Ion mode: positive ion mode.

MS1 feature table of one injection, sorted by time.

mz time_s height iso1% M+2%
171.996 465 1.8e1 - -
169.980 466 1.5e1 - -
277.092 466 8.1e0 - -
101.015 466 5.1e0 - -
109.025 466 3.0e0 - -
269.089 466 3.7e1 - -
485.266 466 1.1e1 - -
258.891 467 9.4e0 - -
109.016 467 2.0e0 - -
115.968 467 2.0e1 - -
143.962 467 1.1e1 - -
202.962 467 3.0e0 - -
145.937 468 1.4e1 - -
111.526 468 1.2e1 - -
112.518 469 5.1e0 - -
187.956 469 4.1e0 - -
111.122 469 2.0e0 - -
109.521 470 3.0e0 - -
702.661 470 2.0e0 - -
130.015 470 1.1e1 - -
114.973 470 1.1e1 - -
603.374 471 6.1e0 - -
102.033 471 6.8e0 - -
100.511 472 1.9e1 - -
241.884 472 1.7e1 - -
172.005 473 1.3e1 - -
339.293 473 2.0e0 - -
531.300 473 2.6e1 - -
111.987 473 2.3e1 - -
117.960 473 1.0e1 - -
140.997 473 5.7e0 - -
171.159 473 5.1e0 - -
283.241 474 1.7e1 - -
176.975 474 6.1e0 - -
153.954 474 2.0e0 - -
485.300 474 1.1e1 - -
102.013 474 7.8e0 - -
139.996 475 1.5e1 - -
159.967 475 1.4e1 - -
117.937 475 3.0e0 - -
312.137 475 5.3e0 - -
130.013 476 1.0e1 - -
109.021 476 3.0e0 - -
101.071 477 4.0e0 - -
417.232 477 4.1e0 - -
169.980 478 2.1e1 - -
111.524 478 1.5e1 - -
103.960 478 4.1e0 - -
301.257 478 3.1e1 - -
156.968 478 1.6e1 - -
224.002 478 4.1e0 - -
145.936 479 1.0e1 - -
143.959 480 1.7e1 - -
111.989 480 1.9e1 - -
618.258 480 2.0e0 - -
112.963 481 2.1e1 - -
568.336 481 1.2e1 - -
299.940 481 3.0e0 - -
485.287 482 9.1e0 - -
102.015 482 7.1e0 - -
184.991 482 1.2e1 - -
467.272 482 8.1e0 - -
109.022 483 3.0e0 - -
775.159 483 2.0e0 - -
258.905 483 7.1e0 - -
637.232 483 6.1e0 - -
199.991 483 6.1e0 - -
547.288 484 1.1e1 - -
140.954 484 6.1e0 - -
158.003 484 2.1e1 - -
138.977 484 6.1e0 - -
185.989 485 6.1e0 - -
112.523 486 8.1e0 - -
119.958 486 3.0e0 - -
143.963 487 1.9e1 - -
115.967 487 1.7e1 - -
147.973 487 4.1e0 - -
1490.524 487 2.0e0 - -
108.961 487 2.0e0 - -
100.511 488 2.1e1 - -
100.012 488 6.1e0 - -
139.030 488 4.1e0 - -
262.856 488 3.0e0 - -
195.913 488 3.0e0 - -
176.984 489 3.0e0 - -
142.965 489 8.1e0 - -
154.993 490 1.6e1 - -
228.208 490 1.3e1 - -
101.511 490 4.1e0 - -
112.963 491 1.6e1 - -
111.983 492 2.4e1 - -
159.968 492 1.7e1 - -
156.967 492 1.2e1 - -
113.023 492 4.1e0 - -
301.254 493 4.1e0 - -
250.179 493 4.1e0 - -
241.891 494 1.2e1 - -
143.963 494 1.9e1 - -
485.296 494 5.1e0 - -
114.969 495 1.3e1 - -
124.966 495 8.1e0 - -
142.992 495 4.1e0 - -
111.987 496 2.4e1 - -
159.970 496 1.3e1 - -
193.158 496 6.8e0 - -
140.956 496 5.1e0 - -
156.974 496 1.5e1 - -
167.989 496 3.0e0 - -
108.969 496 2.0e0 - -
113.018 497 9.1e0 - -
126.956 497 6.1e0 - -
102.095 497 5.1e0 - -
143.967 498 1.4e1 - -
160.961 498 4.1e0 - -
335.264 498 3.0e0 - -
169.981 498 2.2e1 - -
148.970 498 3.0e0 - -
154.989 499 1.9e1 - -
137.989 499 9.1e0 - -
156.963 500 7.1e0 - -
303.884 500 6.3e0 - -
111.988 501 1.8e1 - -
449.265 501 8.0e0 - -
131.967 501 4.1e0 - -
102.013 502 7.1e0 - -
140.971 502 6.2e0 - -
116.980 502 4.1e0 - -
435.256 502 3.0e0 - -
124.964 502 5.1e0 - -
138.974 502 2.0e0 - -
158.010 503 1.7e1 - -
236.940 503 6.3e0 - -
126.973 504 5.5e0 - -
485.308 504 4.1e0 - -
169.982 504 1.9e1 - -
143.031 504 3.0e0 - -
1844.855 505 2.0e0 - -
110.021 506 2.8e1 - -
172.002 507 1.8e1 - -
117.965 507 9.2e0 - -
113.017 507 6.1e0 - -
184.992 507 1.5e1 - -
149.954 507 7.1e0 - -
153.015 507 3.0e0 - -
485.862 507 2.0e0 - -
169.977 508 1.6e1 - -
111.984 508 1.8e1 - -
241.892 508 1.8e1 - -
153.989 509 6.1e0 - -
102.092 509 7.1e0 - -
299.267 509 4.1e0 - -
337.278 510 7.1e0 - -
137.990 510 5.1e0 - -
139.988 510 1.6e1 - -
127.968 510 6.1e0 - -
124.962 510 5.1e0 - -
100.955 511 2.0e0 - -
110.019 511 2.1e1 - -
116.973 511 3.0e0 - -
139.994 512 2.1e1 - -
142.991 512 7.1e0 - -
223.996 512 4.1e0 - -
100.508 513 1.9e1 - -
112.518 513 9.0e0 - -
102.018 514 1.1e1 - -
313.290 514 5.1e0 - -
184.991 514 9.6e0 - -
115.965 515 1.7e1 - -
417.234 515 4.1e0 - -
101.506 515 4.3e0 - -
241.892 517 1.8e1 - -
263.246 517 3.0e0 - -
100.512 517 2.2e1 - -
100.009 518 6.1e0 - -
124.957 518 5.1e0 - -
154.995 518 2.0e1 - -
143.966 518 1.8e1 - -
282.917 518 3.0e0 - -
159.969 520 1.6e1 - -
112.963 520 1.5e1 - -
112.087 520 4.1e0 - -
114.022 520 3.6e0 - -
241.889 521 2.0e1 - -
187.958 521 2.6e0 - -
110.020 521 2.7e1 - -
154.992 521 2.3e1 - -
112.516 521 1.1e1 - -
131.975 522 7.1e0 - -
485.284 522 5.3e0 - -
321.898 522 4.1e0 - -
111.522 523 1.7e1 - -
100.017 523 6.1e0 - -
114.970 523 1.3e1 - -
114.016 523 6.1e0 - -
117.934 524 7.1e0 - -
101.076 525 6.0e0 - -
467.269 525 4.1e0 - -
102.125 525 3.0e0 - -
111.989 525 1.7e1 - -
184.985 526 1.4e1 - -
